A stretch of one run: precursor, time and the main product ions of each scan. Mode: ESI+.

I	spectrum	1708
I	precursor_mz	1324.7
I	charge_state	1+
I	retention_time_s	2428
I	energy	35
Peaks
#1 1037.7;999
#2 1307.8;388
#3 1020.7;277
#4 1306.9;263
#5 699.5;197
#6 1305.9;166
#7 1150.8;123
#8 891.3;111
#9 810.7;99
#10 1037.0;91

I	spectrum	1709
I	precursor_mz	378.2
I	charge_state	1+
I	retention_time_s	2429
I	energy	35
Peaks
#1 265.0;999
#2 333.3;131
#3 360.4;96
#4 359.6;96
#5 237.2;76
#6 336.9;33
#7 332.6;29
#8 318.7;21

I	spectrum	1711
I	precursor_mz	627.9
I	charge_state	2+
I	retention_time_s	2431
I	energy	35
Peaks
#1 880.5;999
#2 1107.8;997
#3 1008.5;914
#4 618.8;662
#5 375.4;596
#6 944.6;539
#7 730.8;466
#8 862.5;442
#9 488.5;340
#10 609.2;321

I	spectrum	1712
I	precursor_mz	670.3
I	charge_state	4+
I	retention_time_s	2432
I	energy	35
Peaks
#1 789.4;999
#2 832.4;785
#3 826.5;419
#4 652.1;27
#5 626.2;25
#6 648.0;24
#7 652.8;23
#8 624.7;22

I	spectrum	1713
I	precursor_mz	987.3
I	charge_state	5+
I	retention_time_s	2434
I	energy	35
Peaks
#1 1242.9;999
#2 932.5;781
#3 1201.3;605
#4 1080.4;212
#5 928.0;183
#6 967.8;176
#7 1207.6;175
#8 1051.4;120
#9 1081.1;120
#10 1013.6;111

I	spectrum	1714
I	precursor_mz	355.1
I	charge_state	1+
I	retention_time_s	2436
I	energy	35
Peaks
#1 267.0;999
#2 285.0;180
#3 339.1;42
#4 337.2;39
#5 269.0;24

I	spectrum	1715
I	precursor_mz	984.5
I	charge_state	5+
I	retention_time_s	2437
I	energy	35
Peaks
#1 1242.8;999
#2 932.5;902
#3 1197.6;705
#4 1080.3;315
#5 1193.7;297
#6 1237.1;204
#7 1113.2;202
#8 1051.2;180
#9 1198.8;175
#10 928.0;175

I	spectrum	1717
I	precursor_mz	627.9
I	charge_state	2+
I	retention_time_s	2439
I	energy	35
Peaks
#1 880.5;999
#2 1107.8;993
#3 1008.6;990
#4 375.3;699
#5 618.9;676
#6 730.6;665
#7 944.7;531
#8 463.9;454
#9 862.7;416
#10 601.4;412

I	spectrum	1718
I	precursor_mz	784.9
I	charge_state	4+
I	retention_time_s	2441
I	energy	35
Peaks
#1 1043.2;999
#2 911.6;865
#3 874.0;660
#4 580.0;468
#5 405.3;440
#6 766.5;431
#7 750.2;420
#8 934.0;409
#9 695.6;369
#10 518.3;355

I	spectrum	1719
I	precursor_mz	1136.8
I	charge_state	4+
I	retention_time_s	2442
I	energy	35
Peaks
#1 1445.5;999
#2 1669.8;415
#3 1353.5;287
#4 1079.9;271
#5 1113.7;262
#6 1670.8;252
#7 1352.7;238
#8 1084.5;236
#9 1218.8;210
#10 1319.3;202

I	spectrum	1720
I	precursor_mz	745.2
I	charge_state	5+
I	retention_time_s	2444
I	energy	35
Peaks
#1 879.6;999
#2 727.4;720
#3 833.0;464
#4 917.2;464
#5 936.4;397
#6 464.4;396
#7 980.1;392
#8 728.5;374
#9 833.6;361
#10 979.5;353

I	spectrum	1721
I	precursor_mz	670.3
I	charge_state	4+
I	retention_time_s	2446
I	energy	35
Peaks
#1 789.4;999
#2 832.3;749
#3 826.5;374
#4 652.3;198
#5 647.8;76
#6 661.2;68
#7 556.1;49
#8 653.2;48
#9 655.2;48
#10 598.5;47

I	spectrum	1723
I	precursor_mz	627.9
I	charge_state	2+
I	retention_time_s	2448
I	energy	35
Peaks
#1 619.0;999
#2 1008.6;741
#3 880.5;697
#4 1107.6;683
#5 375.3;465
#6 730.6;404
#7 944.7;362
#8 609.1;308
#9 610.1;303
#10 862.6;288

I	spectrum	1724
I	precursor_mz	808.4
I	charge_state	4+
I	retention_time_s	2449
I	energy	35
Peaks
#1 940.7;999
#2 887.3;525
#3 997.4;137
#4 705.8;104
#5 886.7;60
#6 934.9;56
#7 940.1;51
#8 748.2;36
#9 367.2;28
#10 891.6;26

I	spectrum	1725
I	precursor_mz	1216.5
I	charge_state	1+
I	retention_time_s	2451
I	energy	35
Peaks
#1 606.2;999
#2 1198.7;509
#3 753.1;439
#4 1197.8;431
#5 491.0;356
#6 1200.4;315
#7 611.5;254
#8 464.5;217
#9 1185.8;203
#10 1189.6;185

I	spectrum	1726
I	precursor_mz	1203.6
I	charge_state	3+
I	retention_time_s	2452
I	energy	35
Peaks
#1 1561.7;999
#2 1111.5;513
#3 1186.1;506
#4 1462.2;496
#5 1611.1;483
#6 1562.5;457
#7 1171.0;400
#8 1404.6;387
#9 1186.9;386
#10 1612.0;386

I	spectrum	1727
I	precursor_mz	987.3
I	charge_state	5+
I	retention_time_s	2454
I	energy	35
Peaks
#1 1242.7;999
#2 1201.0;592
#3 932.4;558
#4 1080.3;210
#5 967.7;180
#6 1196.7;162
#7 1207.6;155
#8 911.4;153
#9 1013.6;150
#10 927.9;132

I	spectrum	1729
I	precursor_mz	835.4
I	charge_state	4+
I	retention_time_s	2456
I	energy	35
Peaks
#1 822.2;999
#2 765.5;886
#3 803.2;676
#4 758.6;663
#5 780.2;631
#6 1008.6;586
#7 759.7;567
#8 1009.4;543
#9 817.8;436
#10 1291.0;424

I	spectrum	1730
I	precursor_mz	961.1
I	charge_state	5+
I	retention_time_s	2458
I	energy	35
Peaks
#1 1204.3;999
#2 903.5;273
#3 1148.7;205
#4 1144.2;145
#5 911.2;81
#6 1203.5;78
#7 746.8;77
#8 653.7;76
#9 1266.2;75
#10 1304.0;61

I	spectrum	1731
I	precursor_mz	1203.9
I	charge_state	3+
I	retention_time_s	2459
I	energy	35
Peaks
#1 1562.0;999
#2 1462.4;601
#3 1404.6;589
#4 1611.2;520
#5 1562.7;519
#6 1186.7;507
#7 1461.7;500
#8 1561.4;500
#9 1612.0;490
#10 1165.5;447

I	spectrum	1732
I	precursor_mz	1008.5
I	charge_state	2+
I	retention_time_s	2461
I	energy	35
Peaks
#1 951.3;999
#2 1045.7;763
#3 932.6;669
#4 836.6;603
#5 837.3;562
#6 971.6;542
#7 1201.8;539
#8 952.1;501
#9 990.8;479
#10 1084.7;386

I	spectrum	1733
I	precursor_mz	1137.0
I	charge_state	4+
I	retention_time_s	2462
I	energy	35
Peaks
#1 1445.2;999
#2 1113.9;529
#3 1084.3;514
#4 1669.9;513
#5 1352.9;510
#6 1670.6;405
#7 1445.9;327
#8 1242.2;302
#9 1426.2;284
#10 1319.1;245

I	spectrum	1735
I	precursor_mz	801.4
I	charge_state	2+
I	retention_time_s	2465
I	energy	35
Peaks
#1 1171.8;999
#2 971.6;890
#3 843.5;635
#4 783.8;576
#5 714.5;560
#6 1172.7;453
#7 643.4;414
#8 1084.6;392
#9 728.0;365
#10 556.3;298

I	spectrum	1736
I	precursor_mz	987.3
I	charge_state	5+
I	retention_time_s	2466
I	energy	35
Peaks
#1 932.5;999
#2 1243.3;867
#3 1201.3;800
#4 1242.6;635
#5 1080.3;477
#6 928.1;247
#7 967.9;228
#8 911.4;202
#9 1081.1;176
#10 968.9;172

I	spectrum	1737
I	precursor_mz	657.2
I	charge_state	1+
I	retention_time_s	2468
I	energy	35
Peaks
#1 366.2;999
#2 639.1;464
#3 204.0;431
#4 638.3;236
#5 274.1;233
#6 292.2;186
#7 636.0;145
#8 640.0;136
#9 621.0;96
#10 613.0;94

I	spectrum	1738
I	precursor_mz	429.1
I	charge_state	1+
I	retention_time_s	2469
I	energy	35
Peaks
#1 341.1;999
#2 358.5;111
#3 411.1;75
#4 319.0;55
#5 410.4;34

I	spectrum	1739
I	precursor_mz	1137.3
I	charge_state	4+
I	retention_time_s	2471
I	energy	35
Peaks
#1 1445.3;999
#2 1669.7;743
#3 1352.9;577
#4 1113.7;400
#5 1002.0;385
#6 1426.3;313
#7 1670.6;278
#8 1084.3;254
#9 1109.1;230
#10 1318.9;217

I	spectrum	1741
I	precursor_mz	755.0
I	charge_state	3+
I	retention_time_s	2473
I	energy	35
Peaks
#1 975.9;999
#2 1040.4;423
#3 1031.5;158
#4 651.0;123
#5 736.7;72
#6 694.1;54
#7 976.9;39
#8 737.6;36
#9 966.8;35
#10 731.6;33

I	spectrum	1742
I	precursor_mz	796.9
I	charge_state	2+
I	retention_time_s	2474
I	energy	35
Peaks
#1 1236.6;999
#2 779.6;366
#3 357.2;361
#4 1123.5;318
#5 1198.7;283
#6 470.5;225
#7 1038.6;224
#8 600.1;164
#9 778.7;155
#10 1122.8;150

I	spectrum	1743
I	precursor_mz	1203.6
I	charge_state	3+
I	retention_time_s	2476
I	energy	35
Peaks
#1 1561.7;999
#2 1461.7;584
#3 1562.5;529
#4 1611.6;485
#5 1186.6;471
#6 1111.7;359
#7 1171.5;338
#8 1405.1;324
#9 1675.4;306
#10 1462.5;304

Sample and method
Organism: Homo sapiens
Mass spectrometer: Thermo LTQ XL
Run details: material: sweat; treatment: exercise on treadmill; method: gel loaded with 2ug_Protein; fraction: gel slice I; chromatography: Reversed phase; Easy-Spray PepMap 50µm x 150µm, 100Å, 2µm
Project: The in-gel proteomic characterization of exercise-induced sweat - (part III)
